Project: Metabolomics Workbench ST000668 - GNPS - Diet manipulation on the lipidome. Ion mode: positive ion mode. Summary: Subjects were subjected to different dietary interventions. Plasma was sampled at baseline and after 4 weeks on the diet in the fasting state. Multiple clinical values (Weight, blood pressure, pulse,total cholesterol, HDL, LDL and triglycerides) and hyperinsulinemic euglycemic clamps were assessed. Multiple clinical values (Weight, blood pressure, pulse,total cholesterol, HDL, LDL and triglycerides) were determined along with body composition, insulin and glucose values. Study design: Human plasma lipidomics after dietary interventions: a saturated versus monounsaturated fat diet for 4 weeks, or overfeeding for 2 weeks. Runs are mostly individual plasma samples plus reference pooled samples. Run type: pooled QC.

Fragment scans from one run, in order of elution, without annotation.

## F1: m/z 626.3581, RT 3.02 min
88.1132 7
151.0744 18
223.0618 3
299.0616 6
303.0171 6
355.0696 18
371.1006 32
373.0864 4
417.3706 31
433.3648 5
519.1324 4
537.1557 3
553.2628 3
554.1777 9
554.2591 20
557.3817 8
575.4930 4
582.2051 100
609.3963 4
610.4289 37
610.5286 4
626.3550 21

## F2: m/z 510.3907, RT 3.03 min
104.1075 6
124.9979 3
133.0894 9
184.0706 7
341.2173 2
383.3277 18
492.3519 15
510.3868 100

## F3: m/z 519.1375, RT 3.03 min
124.9997 9
184.0749 22
247.2372 3
292.9915 8
299.0633 5
341.2368 9
383.3300 41
493.3906 11
510.3565 36
510.3887 100

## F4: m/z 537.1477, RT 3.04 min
119.0855 13
133.0639 10
263.1267 11
307.1173 5
383.3345 4
397.1965 8
411.1801 7
510.3882 9
531.2710 100

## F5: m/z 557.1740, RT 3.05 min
159.0831 4
184.0720 7
223.0613 5
224.0612 4
225.0582 5
263.1255 5
300.0604 4
307.1200 4
355.0684 3
356.0708 9
357.0673 6
358.0670 12
371.0974 7
372.1010 10
373.0980 17
374.0998 21
397.2018 9
411.1840 6
510.3940 7
531.2723 100
538.3861 23
539.2533 5
539.3927 9
540.1470 5
540.2580 4
557.1703 8

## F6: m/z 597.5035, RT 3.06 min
59.0629 4
263.1267 11
374.1021 5
397.2003 11
411.1813 7
531.2734 100
559.1314 13
562.4843 4
576.3284 31
576.4526 3
589.3234 48
589.4398 4

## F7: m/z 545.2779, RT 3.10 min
149.0225 100
167.0329 22
183.0420 16
191.0685 14
209.0796 24
229.0005 29
279.1546 15
284.2940 42
284.3300 6
295.2213 6
321.2374 4
379.1031 4
391.2829 38
391.3143 5
401.3475 9
435.1672 56
436.3419 11
545.2766 21

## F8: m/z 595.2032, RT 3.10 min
59.0628 12
149.0223 30
165.0272 6
167.0323 13
183.0405 23
191.0707 10
209.0800 19
229.0016 40
273.1791 7
279.1573 14
284.2937 40
379.1071 9
391.2812 32
401.3361 5
406.3690 6
435.1670 100
436.3397 19
524.4618 6
542.4581 7
545.0745 13
545.2734 29
545.3392 11
545.4109 43
545.4504 7
554.2450 5
560.4711 29
578.4821 16
578.5046 10

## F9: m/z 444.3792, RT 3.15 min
59.0618 4
250.1750 4
301.1396 7
341.2343 11
342.2386 27
359.2434 5
360.2476 17
367.2787 57
384.2506 5
384.2822 4
391.2813 9
402.2943 4
408.3066 3
413.2642 100
413.3128 7
444.3781 5

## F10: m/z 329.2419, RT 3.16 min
323.2005 7
323.2170 10
327.0738 36
327.2210 15
327.2884 100
329.2414 87

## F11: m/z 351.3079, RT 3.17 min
99.0612 3
251.0443 2
253.2461 4
253.2577 5
271.2607 1
284.2877 2
310.2357 2
327.0794 7
327.2895 37
328.0783 7
329.2397 32
341.2379 17
345.2308 2
345.2773 4
345.3018 5
351.3068 100

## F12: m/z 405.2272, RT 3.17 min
253.2512 17
271.2592 3
313.3069 4
327.2884 100
329.2432 9
331.3163 3
341.2341 6
345.2969 47
351.3057 37
362.3228 8
381.2947 11
401.2955 4
405.2267 3

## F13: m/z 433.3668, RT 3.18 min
235.2401 4
253.2524 18
271.2625 7
313.3096 5
327.2874 100
329.2437 3
331.3214 5
341.2398 4
344.2037 5
345.2988 48
351.3068 42
359.2507 6
362.3286 9
381.2910 10
405.2234 5
405.3005 4
433.3627 14

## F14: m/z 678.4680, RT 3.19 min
184.0724 34
223.0626 12
225.0427 5
285.0082 6
297.0810 3
299.0612 11
303.0189 2
327.2892 13
345.2986 7
351.3058 4
355.0692 24
371.1004 43
373.0763 5
415.1267 3
420.1919 2
433.3645 4
519.1321 4
537.1456 2
554.1708 9
554.2573 60
618.1826 2
678.4682 100

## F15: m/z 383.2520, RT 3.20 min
302.3044 10
323.2280 4
341.2355 28
359.2458 19
369.2877 100
369.3258 3
383.2549 34

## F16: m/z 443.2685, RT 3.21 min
302.3133 3
323.2257 8
327.2188 9
341.2352 77
345.2281 7
359.2464 45
369.2026 3
369.2873 100
373.2596 3
383.2493 29
383.2802 14
383.3300 31
401.2559 10
401.2921 3
443.2657 14

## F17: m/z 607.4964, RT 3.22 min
219.1727 91
220.1757 22
221.1798 9
341.2341 5
359.2454 4
546.4886 3
577.4792 3
580.3672 7
597.3983 61
599.4590 100
607.4927 8

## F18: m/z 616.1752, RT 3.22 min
189.1100 5
219.1730 51
220.1771 18
221.1793 9
245.2238 7
263.2359 18
281.2451 32
299.2562 41
317.2667 40
330.2423 5
341.2339 10
359.2428 6
443.3378 7
561.4851 15
579.4978 23
580.3718 9
582.3845 5
597.3983 100
597.4434 7
597.4998 18
599.4007 15
599.4598 95
607.3353 7
607.4926 11
614.4305 11
614.4896 10
614.5466 8
616.1759 24

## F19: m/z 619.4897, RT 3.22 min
219.1730 8
220.1777 2
263.2343 2
281.2467 5
299.2556 8
317.2659 7
339.2486 10
341.2374 2
383.2820 2
557.1602 2
561.4880 2
577.4849 1
579.4946 5
597.3995 14
597.4330 3
597.5089 3
599.3583 1
599.4052 5
599.4601 19
607.3456 2
607.4757 2
614.4496 2
614.5287 1
616.1714 8
616.3380 3
616.4280 2
616.4560 2
619.4884 100

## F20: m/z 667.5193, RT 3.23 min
299.2573 4
339.2490 11
341.2350 6
579.4919 4
597.3981 11
599.4633 10
607.4950 6
616.1702 5
619.3227 8
619.4872 100
667.5160 17

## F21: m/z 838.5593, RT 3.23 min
184.0717 45
327.2211 4
339.2495 7
341.2360 6
345.2252 4
359.2492 6
383.2762 5
579.4877 5
597.4022 8
597.5032 3
599.3994 3
599.4605 11
607.4977 7
619.3328 12
619.4850 100
667.5140 27
778.5347 10
796.5424 22
802.5352 18
814.5558 84
820.5446 26
838.5508 51

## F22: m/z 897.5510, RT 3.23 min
184.0721 44
327.2196 3
339.2531 4
341.2328 4
359.2479 5
553.2520 83
597.4002 11
599.4080 5
599.4607 11
607.4927 8
614.4327 3
616.1805 7
619.3246 13
619.4859 86
667.4307 6
667.5110 30
778.5229 7
779.4794 5
796.5443 32
802.5309 42
814.5524 100
820.5451 46
838.5580 76
897.5441 20

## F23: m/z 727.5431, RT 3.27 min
327.2196 6
341.2349 9
345.2293 5
351.3068 19
359.2455 5
383.2483 6
443.2664 18
607.4950 17
667.5160 100
695.3573 3
695.5965 9
727.5435 12

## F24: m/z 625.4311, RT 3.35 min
219.1732 2
253.2517 1
297.2752 1
327.2899 11
328.0823 2
339.3243 1
345.3016 2
356.1018 1
356.2919 31
356.3499 1
623.4181 1
625.4284 100

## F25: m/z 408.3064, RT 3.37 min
71.0858 3
149.0223 100
167.0327 11
209.0791 4
236.1607 7
250.1765 14
266.1711 4
279.1565 7
317.2814 6
334.3102 8
391.2836 18
408.3056 4

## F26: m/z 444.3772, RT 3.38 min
59.0617 27
149.0221 100
164.1039 4
167.0326 14
191.0682 6
209.0812 6
236.1601 11
250.1750 22
266.1708 5
279.1566 7
317.2836 5
334.3087 12
342.2355 3
362.3010 6
391.2817 32
408.3099 11
444.3783 9

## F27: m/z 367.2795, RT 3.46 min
229.1443 8
251.1228 13
328.2950 3
341.0863 7
341.2690 17
363.2498 100
363.2844 4
367.2810 75

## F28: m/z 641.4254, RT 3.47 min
184.0714 25
219.1743 23
363.2490 24
367.2804 31
449.3393 18
534.3782 5
534.3996 6
552.4016 100
641.4273 13

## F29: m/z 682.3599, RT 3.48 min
353.1864 3
581.2771 8
637.3204 100
654.3378 14
682.3635 24

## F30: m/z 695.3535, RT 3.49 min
59.0618 6
581.2747 9
637.3264 100
654.3312 13
682.3586 46
695.3578 47
